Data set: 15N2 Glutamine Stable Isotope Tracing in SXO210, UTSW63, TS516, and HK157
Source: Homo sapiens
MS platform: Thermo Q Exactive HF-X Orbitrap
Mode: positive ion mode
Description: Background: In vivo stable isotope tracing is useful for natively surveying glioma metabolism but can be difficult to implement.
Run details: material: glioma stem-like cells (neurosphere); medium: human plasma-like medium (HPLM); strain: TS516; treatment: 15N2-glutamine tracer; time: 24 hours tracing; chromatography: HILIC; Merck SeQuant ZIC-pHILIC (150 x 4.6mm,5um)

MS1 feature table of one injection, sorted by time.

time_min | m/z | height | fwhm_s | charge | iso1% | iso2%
12.85 | 464.003 | 5.5e4 | 13 | - | - | -
12.85 | 388.021 | 5.5e4 | 12 | - | - | -
12.85 | 167.996 | 5.3e4 | 23 | - | - | -
12.85 | 212.054 | 5.0e4 | 9 | - | - | -
12.85 | 258.060 | 3.5e4 | 9 | - | - | -
12.85 | 121.101 | 2.7e4 | 71 | - | - | -
12.87 | 382.013 | 1.1e5 | 11 | - | - | -
12.87 | 276.961 | 6.6e4 | 57 | - | - | -
12.87 | 361.028 | 4.4e4 | 11 | - | - | -
12.87 | 252.048 | 3.2e4 | 26 | - | - | -
12.87 | 200.102 | 2.2e4 | 13 | - | - | -
12.87 | 319.930 | 2.2e4 | 7 | - | - | -
12.87 | 158.081 | 2.2e4 | 20 | - | - | -
12.89 | 250.024 | 1.4e5 | 40 | - | - | -
12.89 | 421.172 | 4.3e4 | 65 | - | - | -
12.89 | 363.045 | 4.0e4 | 7 | - | - | -
12.89 | 112.075 | 3.1e4 | 92 | - | - | -
12.89 | 476.795 | 2.9e4 | 7 | - | - | -
12.89 | 235.080 | 2.9e4 | 19 | - | - | -
12.89 | 311.133 | 2.7e4 | 75 | - | - | -
12.91 | 199.038 | 5.7e4 | 48 | - | - | -
12.91 | 184.073 | 3.7e4 | 21 | - | - | -
12.91 | 124.085 | 3.3e4 | 54 | - | - | -
12.91 | 299.923 | 3.1e4 | 42 | - | - | -
12.91 | 194.997 | 3.0e4 | 26 | - | - | -
12.91 | 245.070 | 2.9e4 | 27 | - | - | -
12.93 | 120.023 | 2.7e4 | 21 | - | - | -
12.93 | 195.087 | 2.2e4 | 12 | - | - | -
12.93 | 148.060 | 2.1e4 | 7 | - | - | -
12.95 | 126.970 | 2.7e5 | 30 | - | - | -
12.95 | 270.953 | 5.3e4 | 34 | - | - | -
12.95 | 129.102 | 3.8e4 | 14 | - | - | -
12.95 | 296.102 | 3.0e4 | 32 | - | - | -
12.95 | 169.094 | 2.9e4 | 19 | - | - | -
12.95 | 124.058 | 2.3e4 | 19 | - | - | -
12.97 | 254.979 | 9.2e4 | 33 | - | - | -
12.97 | 232.997 | 3.5e4 | 22 | - | - | -
12.97 | 454.868 | 2.7e4 | 12 | - | - | -
12.97 | 209.068 | 2.2e4 | 12 | - | - | -
12.97 | 134.936 | 2.2e4 | 21 | - | - | -
12.99 | 652.839 | 4.2e4 | 95 | - | - | -
12.99 | 85.084 | 3.4e4 | 15 | - | - | -
12.99 | 141.065 | 3.1e4 | 11 | - | - | -
12.99 | 169.133 | 2.9e4 | 28 | - | - | -
12.99 | 149.059 | 2.5e4 | 54 | - | - | -
12.99 | 172.115 | 2.4e4 | 11 | - | - | -
13.01 | 153.981 | 3.6e4 | 27 | - | - | -
13.01 | 110.060 | 3.4e4 | 32 | - | - | -
13.01 | 112.954 | 3.1e4 | 12 | - | - | -
13.01 | 434.866 | 3.1e4 | 22 | - | - | -
13.01 | 317.003 | 2.9e4 | 13 | - | - | -
13.01 | 588.882 | 2.2e4 | 11 | - | - | -
13.03 | 191.076 | 6.9e4 | 16 | - | - | -
13.03 | 376.970 | 6.2e4 | 34 | - | - | -
13.03 | 139.111 | 5.6e4 | 15 | - | - | -
13.05 | 314.916 | 1.2e5 | 131 | - | - | -
13.05 | 281.037 | 3.7e4 | 18 | - | - | -
13.05 | 228.231 | 3.3e4 | 8 | - | - | -
13.05 | 276.195 | 3.1e4 | 15 | - | - | -
13.05 | 355.943 | 2.1e4 | 13 | - | - | -
13.07 | 122.056 | 7.6e4 | 57 | - | - | -
13.07 | 158.153 | 6.0e4 | 9 | - | - | -
13.07 | 148.096 | 3.2e4 | 16 | - | - | -
13.07 | 122.073 | 2.9e4 | 15 | - | - | -
13.07 | 139.050 | 2.9e4 | 47 | - | - | -
13.07 | 180.991 | 2.8e4 | 11 | - | - | -
13.07 | 327.079 | 2.3e4 | 12 | - | - | -
13.08 | 140.985 | 1.8e5 | 41 | - | - | -
13.08 | 88.112 | 5.9e4 | 254 | - | - | -
13.08 | 292.935 | 3.9e4 | 26 | - | - | -
13.08 | 382.875 | 2.2e4 | 8 | - | - | -
13.10 | 224.835 | 6.7e4 | 29 | - | - | -
13.10 | 510.837 | 2.6e4 | 25 | - | - | -
13.10 | 391.282 | 2.4e4 | 7 | - | - | -
13.12 | 140.001 | 8.4e4 | 37 | - | - | -
13.12 | 157.133 | 5.1e4 | 55 | - | - | -
13.12 | 365.206 | 3.2e4 | 35 | - | - | -
13.12 | 151.115 | 2.8e4 | 8 | - | - | -
13.12 | 237.993 | 2.7e4 | 5 | - | - | -
13.12 | 89.087 | 2.1e4 | 9 | - | - | -
13.14 | 339.970 | 4.8e4 | 6 | - | - | -
13.14 | 112.112 | 2.6e4 | 27 | - | - | -
13.14 | 392.909 | 2.5e4 | 11 | - | - | -
13.16 | 526.811 | 3.0e4 | 41 | - | - | -
13.16 | 134.117 | 2.9e4 | 34 | - | - | -
13.16 | 89.079 | 2.7e4 | 8 | - | - | -
13.16 | 352.936 | 2.4e4 | 68 | - | - | -
13.18 | 123.055 | 3.0e5 | 368 | - | - | -
13.18 | 137.070 | 2.2e5 | 30 | - | - | -
13.18 | 202.068 | 4.1e4 | 7 | - | - | -
13.18 | 117.065 | 3.4e4 | 5 | - | - | -
13.18 | 337.933 | 2.8e4 | 12 | - | - | -
13.18 | 378.873 | 2.6e4 | 19 | - | - | -
13.18 | 151.096 | 2.6e4 | 44 | - | - | -
13.18 | 178.986 | 2.6e4 | 18 | - | - | -
13.18 | 390.981 | 2.5e4 | 18 | - | - | -
13.18 | 373.944 | 2.3e4 | 14 | - | - | -
13.20 | 160.060 | 2.6e4 | 8 | - | - | -
13.20 | 127.050 | 2.2e4 | 11 | - | - | -
13.20 | 221.070 | 2.1e4 | 12 | - | - | -
